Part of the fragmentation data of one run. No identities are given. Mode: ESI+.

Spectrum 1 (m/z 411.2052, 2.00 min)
86.0851 [4] 116.0543 [5] 136.0574 [12] 171.1261 [5] 181.0733 [3] 199.1174 [4] 213.0949 [100] 214.0970 [12] 227.0838 [4] 244.1073 [3]

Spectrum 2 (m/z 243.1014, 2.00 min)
84.0329 [28] 84.0698 [7] 86.0843 [100] 87.0869 [12] 97.0482 [6] 103.0350 [4] 104.0437 [5] 113.0307 [4] 115.0713 [3] 120.0651 [6] 122.0409 [4] 129.0493 [10] 130.0314 [12] 130.0510 [4] 144.0593 [3] 152.0596 [4] 167.0997 [5] 173.0669 [5] 185.0966 [5] 195.0767 [4] 197.1030 [57] 198.1070 [4] 199.1517 [4] 217.1035 [11] 219.0418 [4] 225.0923 [32] 235.0857 [3] 243.1025 [14]

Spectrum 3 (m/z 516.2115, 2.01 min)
86.0837 [46] 87.0862 [3] 118.0684 [7] 129.0828 [4] 143.0960 [2] 171.0882 [24] 172.0910 [3] 175.0827 [14] 243.1362 [2] 288.1507 [100] 289.1531 [14]

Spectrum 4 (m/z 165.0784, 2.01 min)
84.9355 [1] 95.9897 [1] 96.0524 [1] 102.9633 [1] 120.0607 [1] 121.0297 [1] 121.0586 [5] 121.9074 [1] 122.0666 [11] 122.1473 [1] 123.0738 [13] 124.0770 [2] 125.0654 [1] 126.1135 [1] 132.0473 [1] 134.0625 [1] 135.0735 [1] 141.0336 [1] 146.0029 [1] 148.0517 [1] 149.0950 [1] 162.0311 [1] 165.0784 [100]

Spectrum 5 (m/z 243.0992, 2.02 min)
84.0315 [39] 84.0688 [31] 86.0836 [100] 87.0864 [7] 98.0702 [6] 99.0482 [5] 101.0575 [5] 110.0529 [6] 120.0639 [25] 129.0479 [12] 129.0862 [7] 130.0325 [19] 141.0423 [5] 147.0569 [5] 147.0897 [12] 147.9985 [5] 152.1235 [5] 170.0300 [5] 170.0760 [5] 170.0935 [5] 185.1049 [11] 190.9931 [5] 196.1103 [5] 197.1007 [81] 217.1079 [17] 218.1051 [5] 225.0525 [6] 225.0918 [63]

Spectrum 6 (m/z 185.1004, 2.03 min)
86.0831 [40] 87.0880 [2] 112.0951 [7] 113.0973 [3] 114.0736 [4] 140.0854 [10] 157.1100 [16] 170.0208 [1] 185.1007 [100]

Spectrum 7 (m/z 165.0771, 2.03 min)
88.0047 [1] 101.9129 [1] 108.0510 [1] 120.0485 [1] 121.0552 [6] 122.0652 [24] 123.0723 [22] 124.0689 [2] 135.0689 [1] 137.0521 [1] 139.1021 [1] 145.0566 [1] 165.0771 [100]

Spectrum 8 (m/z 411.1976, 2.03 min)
84.0666 [4] 86.0847 [2] 110.0538 [3] 116.0541 [10] 119.0298 [3] 125.0525 [3] 136.0542 [23] 171.1233 [5] 199.1163 [4] 203.0706 [2] 209.0688 [4] 213.0916 [100] 214.0938 [8] 227.0794 [13] 229.0687 [2] 239.0641 [2] 244.1014 [8] 244.1306 [2] 296.1032 [2] 379.1500 [3] 407.1386 [6]

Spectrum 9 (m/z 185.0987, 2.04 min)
86.0822 [46] 87.0871 [1] 112.0934 [12] 114.0728 [6] 128.0380 [1] 140.0846 [12] 141.0883 [1] 157.1085 [17] 158.1101 [1] 185.0988 [100]

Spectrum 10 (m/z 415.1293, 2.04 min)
76.0266 [5] 84.0686 [4] 86.0832 [9] 91.0396 [9] 110.0525 [8] 115.0680 [4] 119.0293 [10] 129.0838 [6] 136.0534 [100] 137.0568 [11] 157.0712 [5] 167.0547 [4] 185.0704 [4] 185.1011 [3] 203.0722 [5] 209.0710 [3] 213.0880 [9] 215.0983 [4] 227.0772 [28] 228.0802 [4] 239.0635 [15] 244.0994 [16] 273.0999 [11] 282.1056 [5] 287.0980 [4] 296.0992 [5] 379.1475 [6] 407.1400 [11]

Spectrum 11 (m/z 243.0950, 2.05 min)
84.0301 [36] 84.0657 [15] 86.0417 [3] 86.0822 [73] 87.0853 [6] 101.0881 [5] 102.0407 [5] 107.0330 [3] 110.0532 [3] 120.0614 [20] 128.0828 [3] 129.0446 [5] 129.0817 [11] 130.0303 [5] 130.0622 [10] 141.0418 [5] 147.0553 [5] 167.0913 [3] 178.0914 [4] 182.0114 [4] 197.0971 [100] 198.0954 [13] 200.0673 [4] 208.0523 [5] 215.1057 [4] 217.0999 [23] 225.0889 [58] 226.0893 [6]

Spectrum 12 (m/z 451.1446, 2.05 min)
84.0667 [15] 86.0826 [14] 110.0539 [90] 116.0518 [100] 120.0627 [12] 129.0818 [16] 130.0294 [9] 136.0541 [19] 181.0691 [11] 181.1028 [9] 209.0904 [11] 211.1093 [16] 217.0994 [19] 239.0632 [12] 244.0912 [30] 288.1038 [20] 316.1330 [10] 320.1063 [25] 348.1293 [19] 362.1266 [12] 380.1284 [55] 394.1204 [44] 395.1393 [11] 419.1458 [15] 419.6522 [16] 449.1206 [10] 449.1543 [9] 451.1458 [29]

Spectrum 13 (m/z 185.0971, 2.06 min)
86.0816 [47] 87.0835 [2] 112.0928 [9] 114.0708 [7] 128.0349 [1] 140.0830 [13] 141.0850 [2] 157.1075 [19] 158.1105 [3] 185.0970 [100]

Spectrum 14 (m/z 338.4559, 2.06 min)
84.0663 [52] 101.0908 [7] 104.0346 [10] 110.0524 [82] 111.0577 [9] 115.0666 [6] 120.0600 [28] 129.0789 [19] 130.0654 [11] 143.0935 [7] 147.0885 [31] 155.0635 [7] 167.0874 [6] 184.0780 [7] 198.0712 [7] 217.0967 [24] 226.0912 [31] 240.0870 [16] 241.0878 [6] 244.1251 [100] 245.0875 [11] 245.1278 [14] 250.0877 [6] 266.1158 [12] 274.1060 [16] 298.1044 [16] 312.1040 [8] 320.1110 [6]

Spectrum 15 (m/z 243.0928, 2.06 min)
84.0300 [29] 84.0659 [11] 86.0813 [65] 98.0464 [4] 105.0490 [4] 113.0142 [3] 113.0496 [5] 114.0382 [3] 120.0603 [26] 129.0435 [7] 129.0795 [8] 130.0284 [9] 130.0641 [6] 132.0456 [3] 141.0405 [5] 147.0865 [12] 162.0698 [3] 171.0178 [3] 185.0960 [10] 197.0517 [5] 197.0956 [100] 198.0966 [8] 217.0954 [21] 225.0853 [84] 226.0865 [5] 226.1204 [5] 227.0949 [4] 228.0761 [5]

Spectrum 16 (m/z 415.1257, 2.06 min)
86.0811 [7] 91.0392 [9] 110.0527 [7] 119.0279 [8] 128.0844 [7] 129.0820 [5] 136.0527 [100] 137.0560 [8] 157.0708 [6] 175.0891 [3] 185.0622 [4] 209.0683 [6] 213.0873 [17] 215.1021 [4] 227.0753 [32] 228.0803 [4] 229.0617 [4] 239.0616 [11] 244.0959 [13] 244.1224 [5] 273.0971 [8] 282.1014 [6] 296.1030 [5] 312.1395 [4] 355.1175 [5] 379.1422 [6] 407.1340 [10] 408.1438 [4]

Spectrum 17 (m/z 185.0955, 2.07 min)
84.0654 [1] 86.0809 [52] 87.0834 [2] 112.0911 [13] 114.0696 [10] 140.0818 [15] 141.0819 [2] 157.1054 [17] 185.0956 [100]

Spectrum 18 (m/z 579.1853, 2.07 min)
110.0514 [37] 120.0263 [40] 130.0635 [10] 148.0158 [19] 155.0646 [26] 175.0754 [9] 181.0644 [8] 185.0588 [18] 207.0872 [8] 217.0803 [35] 229.1142 [64] 235.0771 [20] 249.0529 [11] 266.0779 [27] 312.1363 [11] 314.1155 [100] 315.1171 [17] 332.0679 [21] 350.0759 [54] 351.0769 [8] 363.1124 [15] 376.1232 [43] 420.1463 [16] 468.1637 [14] 514.1940 [9] 576.1962 [43] 576.7002 [28] 577.1993 [11]

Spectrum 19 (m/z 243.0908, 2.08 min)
84.0292 [54] 84.0660 [18] 85.0492 [4] 86.0801 [70] 87.0813 [3] 103.0359 [4] 110.0507 [4] 120.0596 [27] 121.0507 [3] 129.0428 [9] 129.0787 [8] 130.0271 [11] 130.0643 [8] 147.0533 [4] 147.0867 [16] 158.0630 [4] 169.1013 [3] 185.0984 [3] 196.0846 [3] 197.0928 [100] 198.0954 [15] 217.0963 [30] 218.0954 [5] 225.0830 [90] 226.0904 [11] 227.1059 [4] 229.0630 [3] 243.0921 [19]

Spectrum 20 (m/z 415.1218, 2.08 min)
76.0272 [4] 84.0673 [7] 86.0804 [10] 91.0378 [8] 110.0514 [9] 115.0650 [3] 119.0277 [4] 128.0840 [6] 129.0788 [4] 136.0511 [100] 137.0535 [7] 157.0690 [6] 185.0690 [5] 203.0658 [4] 209.0659 [5] 213.0863 [15] 215.0970 [5] 227.0742 [23] 228.0748 [4] 239.0590 [12] 244.0955 [8] 273.0982 [7] 282.1018 [4] 296.0995 [4] 312.1350 [4] 338.7879 [7] 339.1212 [4] 407.1317 [11]

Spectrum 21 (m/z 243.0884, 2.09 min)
82.0377 [3] 84.0287 [41] 84.0667 [17] 86.0802 [100] 87.0749 [3] 105.0502 [3] 110.0447 [3] 113.0507 [5] 115.0592 [3] 120.0578 [28] 121.0592 [5] 129.0434 [4] 129.0787 [8] 130.0355 [5] 130.0626 [14] 141.0376 [5] 141.0745 [3] 147.0854 [9] 152.0784 [6] 169.1001 [3] 197.0917 [97] 198.0977 [16] 217.0926 [26] 225.0819 [67] 226.0873 [11] 227.0984 [7] 228.0578 [4] 243.0871 [9]

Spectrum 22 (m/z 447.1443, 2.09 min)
84.0278 [5] 84.0648 [8] 86.0803 [43] 87.0836 [6] 104.0332 [38] 110.0506 [16] 116.0478 [10] 129.0764 [4] 130.0286 [5] 147.0484 [7] 181.0636 [8] 183.1149 [36] 184.1182 [6] 201.0684 [26] 211.1042 [25] 212.1069 [5] 219.0917 [19] 229.0576 [40] 316.1291 [81] 317.1320 [9] 320.0893 [6] 342.1212 [45] 343.1238 [11] 378.4666 [5] 380.1175 [7] 420.1388 [4] 445.1602 [4] 447.1432 [100]

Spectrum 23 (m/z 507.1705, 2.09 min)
83.0442 [3] 84.0655 [13] 86.0803 [4] 104.0321 [2] 110.0502 [61] 111.0527 [4] 120.0577 [6] 129.0780 [16] 130.0620 [5] 136.0520 [3] 147.0850 [9] 167.0501 [3] 168.0811 [3] 217.0913 [3] 226.1115 [5] 227.0682 [3] 233.0530 [3] 244.1203 [37] 245.1232 [6] 266.1120 [11] 377.1236 [7] 391.1431 [3] 395.1308 [6] 419.1260 [3] 420.1332 [4] 434.1321 [4] 488.1963 [3] 507.1707 [100]

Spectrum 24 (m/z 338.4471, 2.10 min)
84.0640 [29] 104.0323 [9] 110.0494 [64] 111.0517 [4] 115.0635 [6] 116.0483 [4] 120.0574 [11] 129.0766 [19] 130.0605 [11] 147.0840 [21] 155.0624 [5] 175.0691 [4] 184.0719 [9] 198.0673 [9] 217.0907 [15] 226.0842 [27] 240.0799 [16] 244.1181 [100] 245.0825 [10] 245.1196 [11] 248.1027 [4] 250.0802 [5] 266.1094 [10] 274.0998 [13] 298.0966 [12] 312.0913 [14] 313.1251 [5] 320.1043 [5]

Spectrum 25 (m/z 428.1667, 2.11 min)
84.0647 [2] 86.0793 [12] 110.0494 [3] 130.0250 [6] 147.0478 [9] 157.1029 [7] 169.1006 [6] 183.1143 [6] 185.0928 [2] 186.0871 [2] 197.0897 [10] 203.0637 [4] 211.1016 [4] 227.0575 [3] 233.1049 [2] 244.0815 [100] 245.0840 [8] 284.0441 [2] 330.1385 [11]

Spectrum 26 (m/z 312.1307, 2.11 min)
83.0439 [16] 84.0639 [16] 86.0780 [15] 91.0376 [8] 110.0491 [12] 119.0230 [8] 120.0564 [6] 122.0726 [23] 125.0506 [6] 129.0783 [14] 134.0439 [8] 136.0490 [66] 137.0497 [10] 139.0950 [88] 140.0972 [7] 147.0825 [19] 156.0449 [15] 167.0856 [64] 183.1120 [23] 195.0732 [100] 196.0785 [19] 197.0903 [6] 211.1029 [13] 219.0840 [12] 235.0978 [24] 236.0987 [9] 260.1449 [13] 284.1450 [9]

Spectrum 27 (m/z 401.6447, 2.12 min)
84.0262 [5] 84.0636 [48] 101.0861 [6] 110.0482 [4] 115.0630 [4] 129.0749 [23] 130.0229 [16] 136.0481 [26] 147.0467 [34] 155.0871 [7] 181.0968 [13] 182.0926 [5] 183.0763 [4] 183.1132 [5] 200.0958 [6] 202.0798 [4] 226.0743 [3] 227.0566 [16] 233.0802 [8] 244.0792 [100] 245.0813 [11] 261.0717 [10] 266.1144 [5] 281.1397 [9] 282.1242 [5] 299.1463 [22] 338.7767 [6] 396.1783 [13]

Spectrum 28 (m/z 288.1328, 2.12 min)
84.0275 [11] 84.0650 [4] 86.0787 [100] 106.0269 [7] 110.0474 [4] 118.0619 [10] 120.0223 [3] 120.0558 [14] 121.0587 [4] 126.0297 [2] 128.0816 [3] 129.0734 [4] 130.0385 [16] 143.0894 [8] 158.0642 [3] 171.0774 [12] 172.0799 [4] 175.0714 [25] 195.0692 [2] 212.0962 [4] 217.0394 [3] 217.0948 [4] 228.0587 [3] 229.1035 [4] 245.0763 [9] 256.1115 [2] 259.0248 [2] 288.1327 [5]

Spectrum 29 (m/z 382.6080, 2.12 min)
84.0269 [35] 84.0634 [15] 86.0783 [14] 101.0498 [20] 102.0332 [19] 110.0484 [82] 147.0825 [17] 155.0599 [29] 167.0473 [40] 181.0600 [12] 183.1113 [16] 185.0536 [13] 195.0365 [29] 196.0200 [38] 217.0786 [31] 235.0715 [14] 237.0781 [9] 244.1156 [100] 249.0456 [9] 259.0225 [26] 259.0826 [14] 266.0696 [28] 270.7614 [9] 286.1172 [25] 296.1000 [16] 315.0881 [33] 342.1132 [11] 363.1034 [67]

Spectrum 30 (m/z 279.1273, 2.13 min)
84.0261 [6] 84.0627 [45] 85.0652 [2] 86.0780 [23] 110.0471 [3] 116.0455 [100] 117.0495 [8] 129.0746 [72] 130.0766 [5] 143.0862 [2] 181.0967 [2] 183.1102 [4] 185.1252 [5] 195.0726 [3] 197.1211 [4] 208.1150 [6] 210.1153 [4] 212.0939 [5] 213.1157 [2] 229.1037 [2] 230.1009 [25] 231.1044 [3] 256.1123 [10] 270.1230 [3]

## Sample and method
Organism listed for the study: Escherichia coli
Acquired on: maXis 4G
Run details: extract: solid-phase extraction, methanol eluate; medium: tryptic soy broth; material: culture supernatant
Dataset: AMG Bloom Attack
